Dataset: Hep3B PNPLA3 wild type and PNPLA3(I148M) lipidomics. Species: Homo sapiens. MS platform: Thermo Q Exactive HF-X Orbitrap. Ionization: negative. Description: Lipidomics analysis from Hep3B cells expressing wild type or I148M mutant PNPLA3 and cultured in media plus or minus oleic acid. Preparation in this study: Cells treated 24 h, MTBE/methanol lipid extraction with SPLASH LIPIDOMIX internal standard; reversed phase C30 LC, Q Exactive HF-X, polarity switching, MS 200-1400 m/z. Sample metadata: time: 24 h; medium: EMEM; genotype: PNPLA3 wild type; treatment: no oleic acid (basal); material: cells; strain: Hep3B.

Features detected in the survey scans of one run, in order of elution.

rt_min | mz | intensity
13.55 | 906.6225 | 1.5e5
13.55 | 904.6215 | 1.2e5
13.55 | 1078.7252 | 5.2e4
13.55 | 853.5790 | 4.7e4
13.56 | 1192.7126 | 9.7e4
13.56 | 860.5613 | 9.0e4
13.56 | 723.4859 | 6.2e4
13.58 | 786.6112 | 1.0e5
13.58 | 661.5050 | 6.8e4
13.58 | 1247.7999 | 5.4e4
13.59 | 611.4895 | 1.1e5
13.59 | 655.4963 | 1.0e5
13.59 | 907.6264 | 7.9e4
13.59 | 687.5216 | 4.8e4
13.61 | 1251.7939 | 3.5e5
13.61 | 762.5660 | 2.1e5
13.61 | 1066.6723 | 1.4e5
13.61 | 236.1052 | 7.4e4
13.61 | 313.2385 | 5.3e4
13.62 | 841.6460 | 2.8e5
13.62 | 796.5811 | 1.7e5
13.62 | 637.5049 | 1.4e5
13.62 | 874.6091 | 1.1e5
13.62 | 440.4191 | 6.9e4
13.62 | 892.5324 | 4.8e4
13.62 | 757.6453 | 4.1e4
13.64 | 860.5464 | 1.8e5
13.64 | 824.5426 | 1.8e5
13.64 | 568.5314 | 1.2e5
13.64 | 941.6129 | 1.1e5
13.64 | 610.5413 | 9.9e4
13.64 | 906.5380 | 6.3e4
13.64 | 950.6091 | 5.8e4
13.64 | 928.5315 | 5.7e4
13.65 | 972.5182 | 8.5e4
13.65 | 681.5114 | 8.3e4
13.65 | 922.5147 | 4.2e4
13.67 | 1464.8936 | 1.9e5
13.67 | 912.5956 | 1.4e5
13.67 | 763.5693 | 1.2e5
13.67 | 966.5010 | 9.9e4
13.67 | 598.5422 | 5.3e4
13.67 | 875.6123 | 4.9e4
13.67 | 853.5273 | 4.5e4
13.67 | 845.6578 | 4.2e4
13.68 | 726.5452 | 3.1e5
13.68 | 904.5306 | 2.8e5
13.68 | 898.5153 | 1.7e5
13.68 | 842.6469 | 1.7e5
13.68 | 861.5453 | 1.0e5
13.68 | 1542.1461 | 6.4e4
13.68 | 762.3825 | 5.4e4
13.68 | 774.8034 | 5.2e4
13.68 | 1538.1157 | 4.9e4
13.68 | 852.5159 | 4.8e4
13.68 | 847.6570 | 4.2e4
13.68 | 1102.4746 | 4.1e4
13.70 | 886.5806 | 3.9e5
13.70 | 788.5825 | 3.0e5
13.70 | 798.5275 | 2.8e5
13.70 | 973.5212 | 6.9e4
13.70 | 1244.7515 | 5.9e4
13.70 | 860.4971 | 5.6e4
13.73 | 924.5949 | 2.7e5
13.73 | 727.5487 | 1.6e5
13.73 | 954.5679 | 9.8e4
13.73 | 866.5159 | 9.4e4
13.73 | 992.5828 | 7.1e4
13.73 | 948.5500 | 6.3e4
13.73 | 843.6490 | 4.3e4
13.73 | 844.5335 | 4.1e4
13.74 | 789.5832 | 9.1e4
13.74 | 808.5762 | 8.4e4
13.74 | 801.5658 | 5.4e4
13.74 | 288.9365 | 4.7e4
13.74 | 980.5834 | 4.0e4
13.77 | 859.6210 | 1.2e5
13.79 | 903.5980 | 3.3e5
13.79 | 1367.8404 | 1.2e5
13.79 | 986.5654 | 4.3e4
13.80 | 1329.8026 | 5.8e4
13.80 | 894.6237 | 5.4e4
13.80 | 1022.5535 | 5.1e4
13.80 | 993.5846 | 4.7e4
13.82 | 1133.7033 | 1.0e5
13.83 | 818.5351 | 1.0e5
13.83 | 1180.7567 | 8.4e4
13.83 | 886.5212 | 5.2e4
13.83 | 1075.8857 | 5.0e4
13.83 | 362.8755 | 4.6e4
13.85 | 838.5974 | 1.3e5
13.85 | 815.6325 | 9.7e4
13.85 | 818.5242 | 7.2e4
13.85 | 407.1687 | 6.6e4
13.85 | 743.5956 | 6.3e4
13.85 | 891.6810 | 5.4e4
13.85 | 1399.8650 | 4.3e4
13.86 | 888.6248 | 4.0e5
13.86 | 662.5340 | 5.6e4
13.88 | 848.5424 | 1.9e5
13.88 | 1014.7105 | 1.9e5
13.88 | 962.6785 | 1.7e5
13.88 | 1480.8886 | 1.3e5
13.88 | 594.5474 | 1.1e5
13.88 | 1247.3093 | 1.0e5
13.88 | 1104.7421 | 5.6e4
13.88 | 1315.2959 | 5.0e4
13.88 | 223.0280 | 4.7e4
13.89 | 704.5467 | 5.1e4
13.91 | 1438.8780 | 3.5e5
13.91 | 816.6244 | 1.4e5
13.91 | 1218.7344 | 8.4e4
13.91 | 724.5213 | 6.8e4
13.91 | 636.5587 | 6.7e4
13.91 | 696.5793 | 5.2e4
13.91 | 486.9967 | 4.6e4
13.92 | 600.5130 | 3.6e5
13.92 | 627.5319 | 2.6e5
13.92 | 868.6067 | 1.7e5
13.92 | 865.6181 | 5.5e4
13.92 | 888.6790 | 5.3e4
13.92 | 916.5304 | 5.1e4
13.92 | 446.9057 | 4.2e4
13.94 | 866.5895 | 1.8e5
13.94 | 702.5422 | 7.8e4
13.94 | 294.9522 | 4.7e4
13.94 | 728.5596 | 4.0e4
13.97 | 1277.8097 | 3.3e5
13.98 | 316.9477 | 8.1e4
13.98 | 378.9183 | 6.3e4
13.98 | 204.9399 | 5.2e4
14.00 | 791.5995 | 3.4e5
14.00 | 764.5813 | 2.6e5
14.00 | 1050.6770 | 1.9e5
14.01 | 384.9352 | 1.7e5
14.01 | 228.9054 | 1.2e5
14.01 | 300.0964 | 1.1e5
14.01 | 264.9343 | 7.3e4
14.01 | 1371.7722 | 4.4e4
14.03 | 1303.7857 | 1.5e5
14.03 | 864.6137 | 1.1e5
14.03 | 212.9104 | 9.2e4
14.03 | 1341.8259 | 6.3e4
14.05 | 271.0160 | 1.9e5
14.05 | 299.9189 | 1.6e5
14.05 | 232.9863 | 1.2e5
14.05 | 222.8778 | 9.4e4
14.05 | 692.5454 | 7.3e4
14.05 | 220.8771 | 6.8e4
14.05 | 624.5578 | 5.4e4
14.06 | 868.6530 | 1.4e5
14.06 | 765.5855 | 1.3e5
14.06 | 929.6136 | 1.1e5
14.06 | 219.8782 | 6.2e4
14.06 | 645.4497 | 5.8e4
14.06 | 314.1122 | 4.4e4
14.06 | 218.8775 | 4.3e4
14.08 | 777.5488 | 1.2e5
14.08 | 216.8792 | 5.7e4
14.08 | 224.8799 | 4.0e4
14.09 | 862.6088 | 2.5e5
14.09 | 988.6942 | 1.9e5
14.09 | 904.6182 | 7.3e4
14.11 | 930.5466 | 1.4e5
14.11 | 1159.7193 | 1.4e5
14.11 | 719.5859 | 6.0e4
14.12 | 862.5584 | 3.9e5
14.12 | 329.0325 | 1.7e5
14.12 | 685.5894 | 1.5e5
14.12 | 753.5771 | 1.4e5
14.12 | 726.5453 | 6.7e4
14.12 | 862.6634 | 6.6e4
14.12 | 924.5291 | 6.3e4
14.12 | 742.6316 | 6.2e4
14.12 | 648.4694 | 5.7e4
14.12 | 998.5333 | 5.6e4
14.12 | 992.5177 | 4.6e4
14.12 | 629.4434 | 4.4e4
14.14 | 1095.8529 | 1.7e5
14.14 | 730.5655 | 1.7e5
14.14 | 1291.8258 | 6.7e4
14.14 | 650.5169 | 5.2e4
14.14 | 549.2977 | 5.0e4
14.15 | 662.5737 | 2.1e5
14.15 | 735.5823 | 1.4e5
14.15 | 811.5811 | 9.6e4
14.15 | 752.5611 | 9.4e4
14.15 | 1126.7474 | 7.5e4
14.15 | 242.9945 | 4.1e4
14.17 | 248.9726 | 2.6e5
14.17 | 859.5831 | 1.1e5
14.17 | 882.5448 | 7.7e4
14.17 | 233.9302 | 7.2e4
14.17 | 1040.5044 | 7.2e4
14.17 | 1097.8603 | 5.6e4
14.17 | 762.3842 | 4.4e4
14.18 | 904.5304 | 3.1e5
14.18 | 972.5177 | 1.4e5
14.18 | 959.5908 | 5.0e4
14.18 | 1108.4923 | 4.6e4
14.20 | 1397.8517 | 3.1e5
14.20 | 898.5138 | 1.5e5
14.20 | 966.5001 | 8.2e4
14.20 | 772.5693 | 7.8e4
14.20 | 236.9298 | 7.3e4
14.20 | 737.5809 | 7.1e4
14.20 | 1034.4864 | 6.7e4
14.20 | 657.4747 | 5.8e4
14.20 | 792.6073 | 5.5e4
14.20 | 852.5174 | 5.2e4
14.20 | 1538.1161 | 4.9e4
14.21 | 865.5801 | 2.1e5
14.21 | 1351.8458 | 8.5e4
14.21 | 829.5920 | 5.9e4
14.21 | 932.6387 | 5.4e4
14.23 | 1164.7626 | 3.3e5
14.23 | 1024.6610 | 2.7e5
14.23 | 626.5278 | 1.3e5
14.23 | 870.6223 | 1.1e5
14.23 | 750.5322 | 7.8e4
14.23 | 653.5479 | 7.7e4
14.23 | 1232.7485 | 5.3e4
14.23 | 720.5900 | 4.1e4
14.24 | 840.6132 | 1.9e5
14.24 | 846.6022 | 1.6e5
14.24 | 1464.8935 | 1.0e5
14.24 | 991.6567 | 4.8e4
14.24 | 710.5561 | 4.0e4
14.26 | 826.6408 | 3.0e5
14.26 | 1196.7882 | 1.6e5
14.26 | 769.6235 | 1.6e5
14.26 | 590.5516 | 1.1e5
14.26 | 934.6536 | 7.9e4
14.26 | 674.4848 | 5.9e4
14.26 | 207.0883 | 5.7e4
14.26 | 868.6534 | 4.3e4
14.26 | 895.6318 | 4.1e4
14.27 | 943.6273 | 6.3e4
14.29 | 897.6319 | 2.6e5
14.29 | 723.4973 | 4.9e4
14.30 | 1367.8402 | 8.2e4
14.30 | 956.5627 | 6.7e4
14.30 | 676.5568 | 5.2e4
14.30 | 784.5807 | 4.8e4
14.32 | 888.5735 | 2.3e5
14.32 | 939.6045 | 1.2e5
14.32 | 866.6286 | 7.2e4
14.32 | 269.2123 | 4.9e4
14.32 | 496.4817 | 4.6e4
14.32 | 1001.5741 | 4.2e4
14.33 | 908.6388 | 3.8e5
14.33 | 743.6052 | 3.7e5
14.33 | 906.5455 | 1.2e5
14.33 | 481.3322 | 1.2e5
14.33 | 906.6225 | 1.1e5
14.33 | 933.5865 | 7.0e4
14.33 | 232.9311 | 6.6e4
14.33 | 812.5845 | 6.3e4
14.33 | 1468.8868 | 5.3e4
14.35 | 965.6434 | 2.5e5
14.36 | 1261.8131 | 2.2e5
14.36 | 868.6114 | 2.0e5
14.36 | 754.6195 | 1.8e5
14.36 | 688.5886 | 1.0e5
14.36 | 1591.2367 | 7.9e4
14.38 | 875.5811 | 2.8e5
14.38 | 786.5270 | 1.7e5
14.38 | 994.5972 | 1.2e5
14.38 | 1185.7352 | 8.4e4
14.38 | 900.5272 | 8.2e4
14.39 | 806.6307 | 2.5e5
14.39 | 1265.8098 | 2.1e5
14.41 | 942.5682 | 1.3e5
14.41 | 1592.2405 | 1.0e5
14.41 | 239.0921 | 5.9e4
14.41 | 834.5373 | 5.5e4
14.42 | 1643.2672 | 1.3e5
14.42 | 936.5501 | 1.1e5
14.42 | 203.0597 | 9.6e4
14.42 | 227.0921 | 7.9e4
14.42 | 771.6159 | 7.6e4
14.43 | 1620.2140 | 2.0e5
14.43 | 1138.7468 | 1.7e5
14.43 | 819.5955 | 1.3e5
14.43 | 796.5679 | 1.1e5
14.43 | 208.4030 | 5.4e4
14.45 | 832.7009 | 2.3e5
14.45 | 214.4325 | 1.9e5
14.45 | 1558.1779 | 1.7e5
14.45 | 916.5687 | 1.0e5
14.45 | 1512.0966 | 9.0e4
14.45 | 833.0661 | 7.9e4
14.45 | 1618.2535 | 7.7e4
14.45 | 926.5253 | 7.5e4
14.47 | 738.6708 | 1.6e5
14.47 | 214.1346 | 1.5e5
14.47 | 750.5119 | 1.3e5
14.47 | 1555.2158 | 1.3e5
14.47 | 920.6439 | 1.1e5
14.47 | 710.6499 | 1.0e5
14.47 | 1646.2334 | 1.0e5
14.47 | 850.6015 | 7.6e4
14.47 | 302.8278 | 5.9e4
14.48 | 880.5302 | 4.0e5
14.48 | 874.5130 | 3.7e5
14.48 | 858.5451 | 2.1e5
14.48 | 744.1873 | 1.6e5
14.48 | 828.5172 | 1.5e5
14.48 | 744.9429 | 1.4e5
14.48 | 1594.1972 | 1.1e5
14.48 | 825.6488 | 1.0e5
14.48 | 1503.1834 | 1.0e5
14.48 | 727.6478 | 9.8e4
14.48 | 839.6549 | 8.6e4
14.48 | 751.5290 | 7.5e4
14.48 | 760.5146 | 7.3e4
14.49 | 1490.1155 | 3.2e5
14.49 | 612.5577 | 1.8e5
14.49 | 1506.1448 | 1.8e5
14.49 | 744.9248 | 1.7e5
14.49 | 1600.1515 | 1.3e5
14.49 | 744.1660 | 1.3e5
14.49 | 948.5169 | 1.0e5
14.49 | 208.1518 | 8.4e4
14.49 | 947.5898 | 8.4e4
14.51 | 680.5465 | 1.0e5
14.51 | 991.6348 | 9.7e4
14.51 | 824.5822 | 7.6e4
14.51 | 302.8322 | 7.1e4
14.52 | 832.5151 | 2.6e5
14.52 | 942.5007 | 1.2e5
14.52 | 679.5515 | 9.2e4
14.52 | 774.5912 | 8.8e4
14.52 | 985.6162 | 6.7e4
14.52 | 208.1573 | 6.6e4
14.52 | 486.9967 | 5.2e4
14.52 | 727.6007 | 4.0e4
14.54 | 1095.8529 | 2.2e5
14.54 | 832.5333 | 1.8e5
14.54 | 1449.8435 | 1.3e5
14.54 | 946.5871 | 1.2e5
14.54 | 802.6334 | 9.0e4
14.54 | 742.5391 | 6.0e4
14.55 | 849.5978 | 1.3e5
14.55 | 694.6000 | 1.2e5
14.55 | 1263.7609 | 8.5e4
14.55 | 715.6121 | 7.2e4
14.55 | 833.1714 | 6.8e4
14.55 | 1688.2023 | 6.0e4
14.55 | 229.1444 | 4.7e4
14.55 | 1135.7194 | 4.6e4
14.57 | 962.5658 | 2.4e5
14.57 | 799.6094 | 1.5e5
14.57 | 1148.7658 | 1.4e5
14.57 | 789.5485 | 6.7e4
14.57 | 714.5438 | 4.6e4
14.57 | 269.2127 | 4.5e4
14.58 | 794.6320 | 3.5e5
14.58 | 890.5944 | 2.9e5
14.58 | 1030.5525 | 1.3e5
14.58 | 1036.5697 | 1.3e5
14.58 | 666.5099 | 9.4e4
14.58 | 845.6081 | 6.9e4
14.58 | 854.5919 | 6.6e4
14.58 | 1014.5752 | 5.5e4
14.60 | 968.5820 | 3.9e5
14.60 | 1262.7577 | 1.2e5
14.60 | 811.5342 | 5.0e4
14.60 | 650.5169 | 4.6e4
14.60 | 581.1380 | 4.5e4
14.60 | 775.5968 | 4.1e4
14.60 | 333.0952 | 4.0e4
14.61 | 770.6248 | 7.5e4
14.61 | 872.5650 | 7.1e4
14.61 | 884.5682 | 4.1e4
14.63 | 846.5994 | 3.0e5
14.63 | 688.5889 | 2.8e5
14.63 | 756.5786 | 1.4e5
14.63 | 344.9790 | 8.3e4
14.63 | 648.4692 | 5.8e4
14.63 | 295.2276 | 4.6e4
14.63 | 984.5571 | 4.4e4
14.63 | 359.0708 | 4.4e4
14.64 | 917.5719 | 6.9e4
14.64 | 1104.5566 | 6.7e4
14.66 | 732.5557 | 1.6e5
14.66 | 611.5634 | 1.2e5
14.66 | 708.6156 | 7.0e4
14.66 | 791.5650 | 4.1e4
14.66 | 827.5650 | 4.0e4
14.67 | 764.5594 | 1.3e5
14.67 | 1178.7786 | 5.6e4
14.67 | 776.6026 | 5.5e4
14.67 | 1075.8850 | 4.8e4
14.69 | 1452.8951 | 9.6e4
14.69 | 924.5285 | 5.6e4
14.69 | 1617.2522 | 5.5e4
14.70 | 769.6216 | 2.4e5
14.70 | 1164.7627 | 2.0e5
14.70 | 894.6293 | 1.7e5
